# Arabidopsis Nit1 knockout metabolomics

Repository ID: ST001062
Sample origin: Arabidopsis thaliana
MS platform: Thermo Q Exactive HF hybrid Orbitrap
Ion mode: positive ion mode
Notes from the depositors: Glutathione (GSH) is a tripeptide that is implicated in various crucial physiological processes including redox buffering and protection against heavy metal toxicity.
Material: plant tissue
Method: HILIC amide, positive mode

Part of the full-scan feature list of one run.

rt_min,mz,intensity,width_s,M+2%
3.58,268.139,4.9e6,14,-
3.58,220.082,3.8e6,9,-
3.58,111.055,1.9e6,12,-
3.58,302.124,1.5e6,11,-
3.58,111.044,1.3e6,11,-
3.58,154.050,2.3e6,15,-
3.58,187.039,1.5e6,7,-
3.61,118.065,2.6e6,6,-
3.61,193.086,1.1e6,9,-
3.62,205.050,9.9e6,7,-
3.62,240.087,2.8e6,7,-
3.62,227.103,1.4e6,7,-
3.63,223.060,1.1e6,8,-
3.65,104.107,7.3e6,4,-
3.66,151.076,8.1e6,6,-
3.66,109.065,5.7e6,7,-
3.66,227.164,3.6e6,15,-
3.66,174.076,3.1e6,8,-
3.66,200.092,2.8e6,8,-
3.66,420.223,2.4e6,10,-
3.66,425.158,2.0e6,8,-
3.66,427.173,1.2e6,12,-
3.66,333.118,4.2e6,11,-
3.66,291.182,2.8e6,3,-
3.66,139.039,2.4e6,9,-
3.69,170.058,2.1e6,8,-
3.69,212.103,2.1e6,14,-
3.69,134.081,1.6e6,4,-
3.72,118.065,2.5e6,5,-
3.73,114.055,2.3e6,11,-
3.73,318.301,1.6e6,3,-
3.73,97.029,1.6e6,11,-
3.73,228.087,1.2e6,10,-
3.73,362.181,1.2e6,6,-
3.76,298.056,5.5e6,5,-
3.76,280.046,4.1e6,4,-
3.76,160.061,3.8e6,10,-
3.76,369.118,2.8e6,21,-
3.76,176.092,2.7e6,6,-
3.76,139.915,2.5e6,9,-
3.76,233.059,1.9e6,7,-
3.76,84.045,1.7e6,39,-
3.76,158.081,1.4e6,5,-
3.76,127.039,1.3e6,19,-
3.76,348.166,1.2e6,11,-
3.76,111.092,1.2e6,9,-
3.76,297.072,1.1e6,4,-
3.79,210.061,1.2e6,8,-
3.80,133.065,2.2e6,5,-
3.80,320.134,2.1e6,4,-
3.80,254.103,1.2e6,2,-
3.81,184.061,2.9e6,7,-
3.81,147.065,2.5e6,18,-
3.81,228.123,1.4e6,3,-
3.81,141.055,1.3e6,5,-
3.81,258.061,1.2e6,2,-
3.81,328.143,1.0e7,1,-
3.81,194.048,6.8e6,1,-
3.81,246.170,5.1e6,1,-
3.81,213.149,5.0e6,1,-
3.81,240.087,4.0e6,2,-
3.81,238.086,3.1e6,1,-
3.81,162.059,2.6e6,1,-
3.81,118.065,2.5e6,4,-
3.81,135.117,2.0e6,2,-
3.81,264.127,2.0e6,1,-
3.81,130.065,1.9e6,2,-
3.81,227.128,1.8e6,2,-
3.81,277.111,1.5e6,1,-
3.81,109.101,1.3e6,12,-
3.82,282.155,6.7e6,3,-
3.82,85.065,3.2e6,3,-
3.82,760.513,2.7e6,2,-
3.82,571.473,2.3e6,2,-
3.82,310.150,2.3e6,4,-
3.82,573.488,2.1e6,2,-
3.82,124.039,2.0e6,1,-
3.82,139.058,1.9e6,8,-
3.82,123.117,1.8e6,8,-
3.82,263.095,1.7e6,2,-
3.82,342.176,1.7e6,3,-
3.82,103.075,1.5e6,3,-
3.82,300.108,1.3e6,3,-
3.82,579.535,1.2e6,2,-
3.82,549.489,1.2e6,2,-
3.83,406.208,7.2e6,9,-
3.83,282.098,5.3e6,4,-
3.83,199.097,3.2e6,10,-
3.83,432.260,3.0e6,2,-
3.83,369.191,2.9e6,5,-
3.83,353.192,2.8e6,8,-
3.83,358.150,1.6e6,6,-
3.83,558.191,1.3e6,2,-
3.83,230.103,2.2e6,5,-
3.83,174.113,1.4e6,10,-
3.84,409.184,3.2e6,7,-
3.84,146.064,3.1e6,103,-
3.84,361.150,1.4e6,6,-
3.87,124.040,6.8e6,6,-
3.89,118.065,1.9e6,3,-
